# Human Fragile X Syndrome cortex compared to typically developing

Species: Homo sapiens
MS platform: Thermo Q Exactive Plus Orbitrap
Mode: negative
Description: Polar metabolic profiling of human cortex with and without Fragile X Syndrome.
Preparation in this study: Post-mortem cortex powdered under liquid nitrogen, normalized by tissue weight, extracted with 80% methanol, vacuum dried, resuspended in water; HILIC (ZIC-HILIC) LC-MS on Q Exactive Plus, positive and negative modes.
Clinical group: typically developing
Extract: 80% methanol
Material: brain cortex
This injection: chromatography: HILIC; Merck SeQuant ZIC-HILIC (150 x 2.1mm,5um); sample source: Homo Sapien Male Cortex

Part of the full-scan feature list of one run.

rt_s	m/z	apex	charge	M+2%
95	485.682	5.6e4	-	-
95	871.491	5.2e4	-	-
95	388.253	4.9e4	-	-
96	644.503	1.0e5	-	-
96	249.149	8.7e4	-	-
96	360.249	5.9e4	-	-
96	362.237	5.1e4	-	-
96	280.131	4.5e4	-	-
96	397.226	3.7e4	-	-
96	275.169	3.7e4	-	-
96	670.420	3.7e4	-	-
97	309.174	1.6e5	1	-
97	337.133	1.4e5	1	-
97	323.169	6.9e4	-	-
97	283.248	4.1e4	-	-
97	484.277	1.6e5	1	-
97	337.185	3.7e4	-	-
97	506.289	3.7e4	-	-
98	261.646	1.9e5	-	-
98	269.131	1.3e5	1	-
98	299.259	9.7e4	1	-
98	283.101	9.0e4	-	-
98	309.153	8.8e4	1	-
98	342.248	8.3e4	-	-
98	313.175	8.1e4	-	-
98	284.223	7.3e4	-	-
98	330.211	7.2e4	-	-
98	600.642	5.1e4	3	-
98	256.085	4.0e4	-	-
98	312.255	3.8e4	-	-
99	279.127	3.2e5	-	-
99	584.357	1.0e5	-	-
99	599.271	9.2e4	-	-
99	228.205	8.9e4	-	-
99	295.137	7.5e4	-	-
99	325.148	6.9e4	-	-
99	367.158	5.4e4	-	-
99	311.133	4.3e4	-	-
99	281.122	3.7e4	-	-
100	930.488	3.0e5	2	-
100	344.035	2.7e5	-	-
100	327.164	2.1e5	1	-
100	958.518	1.6e5	2	-
100	101.998	1.2e5	-	-
100	341.179	1.1e5	1	-
100	269.085	1.1e5	-	-
100	972.534	1.0e5	2	-
100	625.336	9.1e4	-	-
100	255.247	9.0e4	-	-
100	283.138	7.6e4	-	-
100	965.527	6.7e4	2	-
100	262.096	6.2e4	-	-
100	287.106	6.2e4	-	-
100	249.153	4.8e4	-	-
100	458.252	4.6e4	-	-
100	254.623	4.5e4	-	-
100	325.111	4.0e4	-	-
100	331.141	3.8e4	-	-
100	281.143	2.5e5	-	-
100	481.258	2.0e5	-	-
100	495.274	6.3e4	-	-
100	297.117	5.9e4	-	-
100	548.300	5.5e4	-	-
100	585.341	5.5e4	-	-
100	596.294	5.1e4	-	-
100	311.150	4.8e4	-	-
100	341.143	4.1e4	-	-
100	645.305	3.9e4	-	-
100	551.319	3.7e4	-	-
100	355.195	3.7e4	-	-
101	924.489	3.6e5	2	-
101	103.500	3.2e5	-	-
101	103.555	3.1e5	-	-
101	611.317	2.5e5	1	-
101	103.669	2.4e5	-	-
101	152.995	2.3e5	-	-
101	260.638	2.1e5	2	-
101	257.240	1.8e5	-	-
101	507.273	1.7e5	-	-
101	103.611	1.7e5	-	-
101	940.501	1.4e5	2	-
101	611.986	1.4e5	3	-
101	101.943	1.3e5	-	-
101	497.168	1.2e5	1	-
101	570.736	1.2e5	2	-
101	313.148	9.8e4	-	-
101	102.112	9.7e4	-	-
101	932.403	7.9e4	-	-
101	945.004	7.6e4	-	-
101	243.116	6.6e4	-	-
101	903.967	6.5e4	-	-
101	942.989	6.2e4	2	-
101	360.154	5.3e4	3	-
101	105.115	4.9e4	-	-
101	105.059	4.9e4	-	-
101	421.273	4.8e4	-	-
101	295.228	4.2e4	-	-
101	630.674	3.6e4	-	-
101	249.078	3.8e5	2	-
101	271.228	2.2e5	-	-
101	437.268	1.6e5	-	-
101	622.309	1.5e5	-	-
101	455.242	8.4e4	1	-
101	623.320	8.1e4	1	-
101	340.249	7.0e4	-	-
101	369.174	6.6e4	-	-
101	294.180	5.9e4	-	-
101	648.323	5.2e4	-	-
101	355.160	4.9e4	-	-
101	644.293	4.2e4	-	-
101	630.004	4.0e4	-	-
101	613.336	3.9e4	-	-
101	574.297	3.7e4	-	-
101	357.138	3.7e4	-	-
103	585.305	3.4e5	1	-
103	916.473	2.5e5	2	-
103	233.154	1.4e5	-	-
103	311.223	1.1e5	-	-
103	255.197	1.0e5	-	-
103	791.593	9.3e4	-	-
103	213.186	9.0e4	-	-
103	283.192	8.0e4	-	-
103	74.023	7.4e4	-	-
103	236.105	7.2e4	-	-
103	98.023	7.2e4	-	-
103	935.009	7.0e4	-	-
103	247.574	4.7e4	-	-
103	357.174	4.4e4	-	-
103	581.309	7.0e4	-	-
103	546.284	6.8e4	-	-
103	293.107	5.5e4	-	-
103	297.080	4.8e4	-	-
103	483.152	4.6e4	-	-
103	494.252	4.3e4	-	-
103	409.190	3.8e4	-	-
103	282.146	3.7e4	-	-
103	452.393	3.7e4	-	-
104	569.273	3.4e5	1	-
104	478.294	2.5e5	-	-
104	583.326	2.4e5	1	-
104	611.651	2.1e5	-	-
104	236.096	2.0e5	-	-
104	244.138	1.9e5	-	-
104	252.073	1.7e5	-	-
104	255.070	1.5e5	-	-
104	242.070	1.3e5	-	-
104	643.290	1.1e5	-	-
104	207.138	7.3e4	-	-
104	540.285	6.8e4	-	-
104	285.207	5.9e4	-	-
104	272.231	4.4e4	-	-
104	550.282	4.2e4	-	-
104	465.317	3.7e4	-	-
104	225.149	1.4e5	-	-
104	544.268	1.3e5	1	-
104	613.997	7.5e4	3	-
104	221.154	6.5e4	-	-
104	384.276	5.5e4	-	-
104	356.154	4.4e4	-	-
104	438.271	3.8e4	-	-
105	241.054	1.9e5	-	-
105	436.283	1.7e5	1	-
105	238.078	1.2e5	-	-
105	336.128	1.1e5	-	-
105	195.138	9.9e4	-	-
105	241.181	8.7e4	-	-
105	255.589	8.6e4	-	-
105	154.063	7.5e4	-	-
105	315.254	7.2e4	-	-
105	279.614	5.2e4	-	-
106	234.064	3.4e5	2	-
106	586.638	1.7e5	3	-
106	595.290	1.7e5	-	-
106	480.310	1.6e5	1	-
106	436.255	6.3e4	-	-
106	257.212	6.1e4	-	-
106	288.128	6.0e4	-	-
106	295.122	4.7e4	-	-
106	395.257	4.3e4	-	-
107	247.072	1.8e5	-	-
107	167.143	1.3e5	-	-
107	313.239	1.2e5	-	-
107	183.138	9.8e4	-	-
107	227.056	9.3e4	-	-
107	343.260	7.5e4	-	-
107	78.958	7.3e4	-	-
107	223.134	6.6e4	-	-
107	544.306	4.9e4	-	-
107	453.282	3.8e4	-	-
107	582.342	2.7e5	1	-
107	462.299	2.4e5	1	-
107	353.199	1.1e5	-	-
107	557.310	9.5e4	1	-
107	239.129	8.3e4	-	-
107	351.218	7.7e4	-	-
107	571.741	4.3e4	-	-
107	357.192	4.2e4	-	-
107	614.667	4.1e4	-	-
107	283.065	3.7e4	-	-
108	83.024	2.2e5	-	-
